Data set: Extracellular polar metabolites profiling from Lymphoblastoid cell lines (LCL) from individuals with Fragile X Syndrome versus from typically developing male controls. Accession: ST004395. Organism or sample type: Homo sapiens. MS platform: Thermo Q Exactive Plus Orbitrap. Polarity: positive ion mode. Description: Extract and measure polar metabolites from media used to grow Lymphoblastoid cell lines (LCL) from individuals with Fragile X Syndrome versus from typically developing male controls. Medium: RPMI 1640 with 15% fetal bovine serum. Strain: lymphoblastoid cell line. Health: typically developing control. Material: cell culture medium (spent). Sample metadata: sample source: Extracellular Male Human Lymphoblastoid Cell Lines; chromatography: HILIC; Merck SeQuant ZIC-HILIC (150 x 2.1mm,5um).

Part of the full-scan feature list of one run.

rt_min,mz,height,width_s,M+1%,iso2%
8.79,139.011,1.8e5,13,-,-
8.79,329.148,1.4e5,11,-,-
8.79,97.084,1.3e5,140,-,-
8.79,374.012,1.1e5,10,-,-
8.79,238.045,1.1e5,11,-,-
8.79,141.102,9.8e4,30,-,-
8.79,130.056,8.9e4,11,-,-
8.79,85.042,8.3e4,10,-,-
8.79,101.060,7.1e4,36,-,-
8.79,157.083,6.4e4,11,-,-
8.79,140.070,6.4e4,19,-,-
8.79,170.089,6.0e4,17,-,-
8.82,186.087,2.5e5,10,-,-
8.82,164.092,2.0e5,14,-,-
8.82,215.017,1.3e5,13,-,-
8.82,89.108,1.1e5,56,-,-
8.82,235.129,1.1e5,14,-,-
8.82,156.086,9.6e4,24,-,-
8.82,148.073,8.4e4,7,-,-
8.82,146.117,8.1e4,43,-,-
8.82,101.035,7.3e4,9,-,-
8.82,254.020,6.5e4,27,-,-
8.84,122.081,3.2e5,62,-,-
8.84,83.022,2.2e5,14,-,-
8.84,221.025,1.6e5,16,-,-
8.87,358.999,2.2e5,10,-,-
8.87,337.017,2.0e5,9,-,-
8.87,325.049,1.6e5,9,-,-
8.87,134.056,1.5e5,16,-,-
8.87,182.084,1.1e5,23,-,-
8.87,337.196,9.7e4,10,-,-
8.87,126.066,9.2e4,104,-,-
8.87,259.140,9.1e4,13,-,-
8.87,126.128,8.6e4,82,-,-
8.87,158.093,7.5e4,13,-,-
8.87,160.073,7.2e4,9,-,-
8.87,347.030,6.2e4,6,-,-
8.87,262.050,4.5e4,6,-,-
8.89,115.087,4.0e5,14,-,-
8.89,291.118,1.9e5,16,-,-
8.89,303.067,1.7e5,9,-,-
8.89,133.097,1.3e5,16,-,-
8.89,141.066,1.2e5,20,-,-
8.89,285.119,7.6e4,9,-,-
8.89,156.102,5.5e4,30,-,-
8.91,144.065,4.4e5,14,-,-
8.91,177.062,4.3e5,13,-,-
8.91,139.988,3.8e5,19,-,-
8.91,114.055,2.6e5,19,-,-
8.91,188.996,1.4e5,16,-,-
8.91,215.114,1.3e5,13,-,-
8.91,141.983,1.3e5,29,-,-
8.91,177.100,9.1e4,12,-,-
8.91,345.981,7.5e4,9,-,-
8.91,185.983,6.4e4,7,-,-
8.91,142.142,5.5e4,69,-,-
8.91,199.082,5.3e4,10,-,-
8.94,187.001,3.7e5,14,-,-
8.94,230.991,3.4e5,14,-,-
8.94,323.002,2.6e5,10,-,-
8.94,227.010,1.8e5,12,-,-
8.94,232.986,1.5e5,13,-,-
8.94,324.997,1.4e5,9,-,-
8.94,197.041,1.2e5,13,-,-
8.94,333.028,1.1e5,9,-,-
8.94,231.989,8.9e4,13,-,-
8.94,323.999,7.3e4,6,-,-
8.94,302.134,5.3e4,10,-,-
8.94,116.962,5.1e4,39,-,-
8.96,228.027,2.6e5,14,-,-
8.96,344.983,2.0e5,10,-,-
8.96,220.067,1.7e5,12,-,-
8.96,289.051,1.6e5,10,-,-
8.96,272.017,1.3e5,14,-,-
8.96,230.023,1.1e5,14,-,-
8.96,366.965,8.6e4,7,-,-
8.96,367.120,7.0e4,12,-,-
8.96,159.157,5.4e4,41,-,-
8.96,185.092,4.4e4,16,-,-
8.99,311.033,1.7e5,10,-,-
8.99,333.015,7.5e4,7,-,-
8.99,182.022,7.3e4,16,-,-
8.99,355.009,6.7e4,6,-,-
8.99,170.081,5.1e4,22,-,-
8.99,272.258,5.0e4,43,-,-
9.01,73.077,1.8e5,52,-,-
9.01,130.123,1.1e5,26,-,-
9.01,140.126,8.7e4,52,-,-
9.01,252.973,7.5e4,10,-,-
9.01,210.124,5.8e4,20,-,-
9.01,186.196,5.2e4,13,-,-
9.01,143.118,4.9e4,23,-,-
9.03,241.129,1.4e5,15,-,-
9.03,219.023,1.0e5,12,-,-
9.03,156.149,6.5e4,64,-,-
9.03,169.097,6.4e4,30,-,-
9.03,155.081,5.9e4,46,-,-
9.03,123.092,4.9e4,25,-,-
9.03,165.051,4.7e4,28,-,-
9.03,137.082,4.3e4,19,-,-
9.06,199.990,7.0e4,9,-,-
9.06,170.117,4.0e4,7,-,-
9.06,213.160,3.6e4,29,-,-
9.08,168.069,2.7e5,71,-,-
9.08,154.086,5.3e4,32,-,-
9.08,149.071,4.0e4,12,-,-
9.11,262.038,2.1e5,17,-,-
9.11,351.212,1.7e5,13,-,-
9.11,279.159,1.1e5,55,-,-
9.11,239.103,6.3e4,13,-,-
9.11,212.212,5.4e4,43,-,-
9.11,160.097,5.0e4,26,-,-
9.11,306.001,5.0e4,10,-,-
9.11,180.102,4.4e4,17,-,-
9.11,210.196,3.4e4,19,-,-
9.11,122.060,3.2e4,16,-,-
9.13,912.795,7.6e4,15,-,-
9.13,200.041,5.7e4,26,-,-
9.13,616.176,5.4e4,20,-,-
9.13,117.960,4.9e4,16,-,-
9.13,310.113,4.6e4,9,-,-
9.13,238.071,4.6e4,25,-,-
9.13,157.170,4.2e4,22,-,-
9.16,162.998,1.6e5,10,-,-
9.16,184.980,1.3e5,12,-,-
9.16,182.030,6.6e4,12,-,-
9.16,244.004,5.1e4,10,-,-
9.16,709.513,4.1e4,23,-,-
9.18,298.101,1.8e5,15,-,-
9.18,223.056,1.7e5,13,-,-
9.18,320.083,6.3e4,10,-,-
9.18,255.046,5.7e4,12,-,-
9.18,205.082,5.5e4,6,-,-
9.18,281.012,4.5e4,6,-,-
9.18,220.133,4.4e4,16,-,-
9.20,222.022,1.5e5,13,-,-
9.20,165.068,7.3e4,38,-,-
9.20,89.073,3.4e4,12,-,-
9.23,198.007,1.0e5,65,-,-
9.23,176.067,9.4e4,15,-,-
9.23,165.070,4.6e4,17,-,-
9.23,388.181,3.7e4,17,-,-
9.25,190.993,7.9e4,10,-,-
9.25,122.006,7.2e4,22,-,-
9.25,912.461,6.3e4,13,-,-
9.25,136.112,5.2e4,7,-,-
9.25,283.122,4.8e4,29,-,-
9.25,186.944,3.9e4,6,-,-
9.25,174.131,3.2e4,9,-,-
9.28,128.954,2.2e5,25,-,-
9.28,381.079,6.0e4,20,-,-
9.28,181.031,5.6e4,16,-,-
9.28,191.066,5.2e4,9,-,-
9.28,855.622,5.1e4,13,-,-
9.28,113.103,4.8e4,41,-,-
9.28,245.074,4.3e4,13,-,-
9.28,144.927,4.0e4,19,-,-
9.28,212.084,3.5e4,20,-,-
9.30,576.193,7.1e4,13,-,-
9.30,277.150,5.6e4,12,-,-
9.30,198.017,4.0e4,15,-,-
9.30,134.071,3.9e4,28,-,-
9.32,306.977,1.6e5,13,-,-
9.32,186.008,5.0e4,19,-,-
9.32,260.053,4.8e4,9,-,-
9.35,134.118,9.1e4,59,-,-
9.35,235.080,6.0e4,23,-,-
9.35,81.070,5.2e4,38,-,-
9.35,358.233,4.6e4,12,-,-
9.35,170.117,3.9e4,23,-,-
9.37,304.027,3.0e5,12,19,25
9.37,124.041,2.6e5,12,-,-
9.37,93.045,1.7e5,13,-,-
9.37,326.009,1.7e5,13,-,-
9.37,525.019,9.8e4,10,-,-
9.37,156.070,9.6e4,15,-,-
9.37,136.087,8.1e4,147,-,-
9.37,190.119,7.5e4,7,-,-
9.37,324.974,7.2e4,12,-,-
9.37,95.086,6.0e4,23,-,-
9.37,279.686,5.8e4,7,-,-
9.37,303.177,5.0e4,7,-,-
9.37,121.076,3.8e4,13,-,-
9.37,86.084,3.3e4,12,-,-
9.40,296.106,2.4e5,10,-,-
9.40,503.023,1.8e5,9,35,-
9.40,280.984,8.4e4,6,-,-
9.40,338.974,8.2e4,9,-,-
9.40,560.951,8.0e4,7,-,-
9.40,525.004,7.7e4,9,-,-
9.40,146.154,7.3e4,64,-,-
9.40,129.139,5.8e4,26,-,-
9.40,117.066,4.8e4,20,-,-
9.40,111.068,4.4e4,7,-,-
9.40,452.020,4.1e4,7,-,-
9.42,337.977,3.9e5,13,-,-
9.42,296.950,3.6e5,16,-,-
9.42,111.075,2.8e5,13,-,-
9.42,536.974,2.2e5,10,-,-
9.42,339.972,1.9e5,13,-,-
9.42,195.026,1.8e5,13,-,-
9.42,157.074,1.6e5,15,-,-
9.42,298.946,1.6e5,14,-,-
9.42,175.119,1.4e5,13,-,-
9.42,558.956,1.2e5,10,-,-
9.42,120.011,1.1e5,13,-,-
9.42,279.154,1.1e5,7,-,-
9.42,156.083,9.8e4,10,-,-
9.42,156.071,9.4e4,9,-,-
9.42,250.945,9.3e4,13,-,-
9.42,108.056,7.8e4,84,-,-
9.42,108.081,7.1e4,36,-,-
9.42,74.024,5.7e4,12,-,-
9.42,153.979,5.3e4,9,-,-
9.42,286.990,4.8e4,13,-,-
9.42,177.999,4.7e4,14,-,-
9.42,210.196,4.5e4,14,-,-
9.45,242.030,1.8e5,16,-,-
9.45,538.970,1.2e5,12,-,-
9.45,318.129,9.6e4,13,-,-
9.45,235.092,9.0e4,13,-,-
9.45,153.999,8.8e4,13,-,-
9.45,156.084,8.2e4,9,-,-
9.45,326.126,6.5e4,10,-,-
9.45,171.096,5.5e4,17,-,-
9.47,309.165,1.9e5,17,-,-
9.47,122.027,1.6e5,14,-,-
9.47,360.977,9.5e4,7,-,-
9.47,382.959,9.0e4,6,-,-
9.47,252.961,8.5e4,14,-,-
9.47,323.181,6.9e4,9,-,-
9.47,294.090,6.5e4,12,-,-
9.47,156.102,4.8e4,10,-,-
9.47,136.112,4.8e4,17,-,-
9.47,87.045,3.7e4,9,-,-
9.49,458.954,1.1e5,6,-,-
9.49,148.087,4.5e4,14,-,-
9.49,137.082,4.4e4,7,-,-
9.49,133.079,4.4e4,14,-,-
9.52,394.927,1.2e5,12,-,-
9.52,291.155,7.5e4,14,-,-
9.52,128.107,5.2e4,42,-,-
9.52,101.060,5.2e4,23,-,-
9.54,305.098,1.5e5,10,-,-
9.54,262.103,1.3e5,10,-,-
9.54,912.864,1.1e5,14,-,-
9.54,163.075,6.6e4,53,-,-
9.54,212.084,4.7e4,17,-,-
9.54,169.133,4.6e4,45,-,-
9.57,152.071,1.5e5,30,-,-
9.57,198.087,6.2e4,12,-,-
9.57,166.097,5.5e4,39,-,-
9.57,192.138,4.0e4,25,-,-
9.57,178.086,3.9e4,17,-,-
9.59,122.060,6.5e4,17,-,-
9.59,416.881,6.1e4,11,-,-
9.59,200.201,3.5e4,10,-,-
9.61,416.860,4.7e5,13,-,-
9.61,300.983,1.8e5,14,-,-
9.61,336.893,1.4e5,19,-,-
9.61,256.081,8.4e4,17,-,-
9.61,291.118,5.7e4,13,-,-
9.61,213.123,3.7e4,10,-,-
9.64,461.918,3.5e5,14,-,-
9.64,126.055,3.2e5,21,-,-
9.64,98.984,1.4e5,16,-,-
9.64,318.202,7.4e4,9,-,-
9.64,498.808,4.5e4,9,-,-
9.64,601.850,4.4e4,10,-,-
9.64,709.513,4.3e4,13,-,-
9.66,134.045,3.5e5,19,-,-
9.66,133.061,2.3e5,27,-,-
9.66,88.040,1.5e5,17,-,-
9.66,237.954,1.2e5,29,-,-
9.66,154.086,1.1e5,34,-,-
9.66,238.071,1.0e5,32,-,-
9.66,238.952,6.3e4,61,-,-
9.66,334.933,5.7e4,14,-,-
9.66,126.091,5.3e4,42,-,-
9.66,149.071,5.1e4,20,-,-
9.66,294.904,4.9e4,13,-,-
9.66,483.899,4.9e4,13,-,-
9.66,85.048,4.6e4,24,-,-
9.66,140.011,4.6e4,11,-,-
9.66,83.086,4.2e4,16,-,-
9.69,74.095,9.8e4,34,-,-
9.69,335.931,7.8e4,53,-,-
9.69,578.774,6.7e4,9,-,-
9.69,173.092,4.8e4,13,-,-
9.71,414.883,3.7e5,27,17,-
9.71,460.823,2.1e5,19,-,-
9.71,236.957,1.5e5,71,-,-
9.71,215.102,5.4e4,20,-,-
9.71,358.934,5.3e4,13,-,-
9.71,71.069,5.0e4,17,-,-
9.73,912.662,1.3e5,23,107,-
9.73,182.081,1.0e5,24,-,-
9.73,276.155,6.6e4,11,-,-
9.73,122.097,6.2e4,55,-,-
9.73,175.119,4.2e4,16,-,-
9.76,247.140,2.3e5,11,-,-
9.76,223.074,1.2e5,13,-,-
9.76,188.092,6.8e4,23,-,-
9.76,202.107,6.5e4,14,-,-
9.76,234.077,5.7e4,13,-,-
9.76,359.930,5.5e4,20,-,-
9.76,170.081,5.0e4,27,-,-
9.76,138.091,4.8e4,21,-,-
9.78,353.137,6.0e4,14,-,-
9.78,186.008,3.5e4,10,-,-
9.80,403.083,4.4e5,11,-,-
9.80,385.073,2.3e5,13,-,-
9.80,274.092,1.3e5,13,-,-
9.80,456.839,1.0e5,19,-,-
9.80,204.087,1.0e5,49,-,-
9.80,296.097,8.6e4,6,-,-
9.80,169.097,6.1e4,17,-,-
9.80,81.070,6.1e4,19,-,-
9.83,357.933,3.5e5,40,-,-
9.83,104.142,1.8e5,34,-,-
9.83,912.526,9.9e4,14,-,-
9.83,425.065,8.8e4,10,-,-
9.83,72.045,8.3e4,29,-,-
9.83,115.095,7.5e4,68,-,-
9.83,244.066,7.0e4,10,-,-
9.83,316.907,5.8e4,34,-,-
9.83,140.071,4.9e4,7,-,-
9.85,206.102,2.6e5,14,-,-
9.85,196.064,6.0e4,65,-,-
9.85,174.131,5.7e4,24,-,-
9.88,104.117,4.3e5,7,-,-
9.88,104.114,4.2e5,14,-,-
9.88,104.099,3.4e5,24,-,-
9.88,104.120,2.2e5,22,-,-
9.88,104.092,1.8e5,16,-,-
9.88,104.121,1.6e5,23,-,-
9.88,137.071,7.9e4,16,-,-
9.88,171.153,7.8e4,20,-,-
9.88,163.133,7.7e4,48,-,-
9.88,301.016,7.3e4,13,-,-
9.88,83.050,6.7e4,20,-,-
9.88,71.050,6.5e4,61,-,-
9.88,208.118,4.9e4,16,-,-
9.88,414.863,4.5e4,9,-,-
9.88,198.017,4.1e4,10,-,-
9.90,104.073,3.6e5,23,-,-
9.90,104.087,1.9e5,13,-,-
9.90,308.097,8.5e4,6,-,-
9.92,262.907,2.3e5,54,-,-
9.92,436.865,2.1e5,37,-,-
9.92,223.119,1.7e5,53,-,-
9.92,358.875,1.6e5,23,-,-
9.92,458.847,1.5e5,39,-,-
9.92,214.099,9.6e4,68,-,-
9.95,284.196,2.4e5,135,-,-
9.95,224.111,9.9e4,23,-,-
9.95,381.951,7.2e4,24,-,-
9.95,293.907,6.1e4,14,-,-
9.95,324.217,5.0e4,11,-,-
9.97,379.915,2.0e5,43,-,-
9.97,109.064,1.3e5,20,-,-
9.97,291.118,5.7e4,10,-,-
9.97,360.871,5.1e4,46,-,-
10.00,298.092,1.3e5,10,-,-
10.00,278.909,8.7e4,32,-,-
10.00,213.094,5.6e4,52,-,-
10.00,186.076,4.8e4,9,-,-
10.02,380.857,1.4e5,23,-,-
10.02,259.956,1.4e5,33,-,-
10.02,104.127,1.1e5,17,-,-
10.02,104.080,8.0e4,10,-,-
10.02,182.084,7.7e4,14,-,-
10.02,480.829,7.3e4,32,-,-
10.02,204.007,7.3e4,28,-,-
10.02,104.078,7.0e4,23,-,-
10.02,388.180,4.8e4,10,-,-
10.04,104.097,4.4e5,7,-,-
10.04,108.056,6.4e4,26,-,-
10.04,209.033,5.9e4,26,-,-
10.07,269.211,6.1e4,44,-,-
10.07,299.099,5.7e4,7,-,-
10.07,195.138,5.0e4,10,-,-
10.07,72.082,4.8e4,30,-,-
10.09,172.169,6.1e4,74,-,-
10.09,233.149,5.7e4,10,-,-
10.09,168.065,3.8e4,23,-,-
10.12,291.130,2.5e5,12,-,-
10.12,232.118,2.0e5,20,-,-
10.12,912.660,7.9e4,23,-,-
10.12,120.102,7.1e4,33,-,-
10.12,111.075,6.9e4,42,-,-
10.12,335.156,6.1e4,12,-,-
10.12,289.150,5.7e4,7,-,-
10.12,293.134,5.4e4,10,-,-
10.12,88.040,4.9e4,10,-,-
10.14,158.081,6.8e4,23,-,-
10.14,293.181,6.7e4,10,-,-
10.14,122.097,5.4e4,47,-,-
10.14,100.040,5.4e4,65,-,-
10.14,240.924,5.2e4,17,-,-
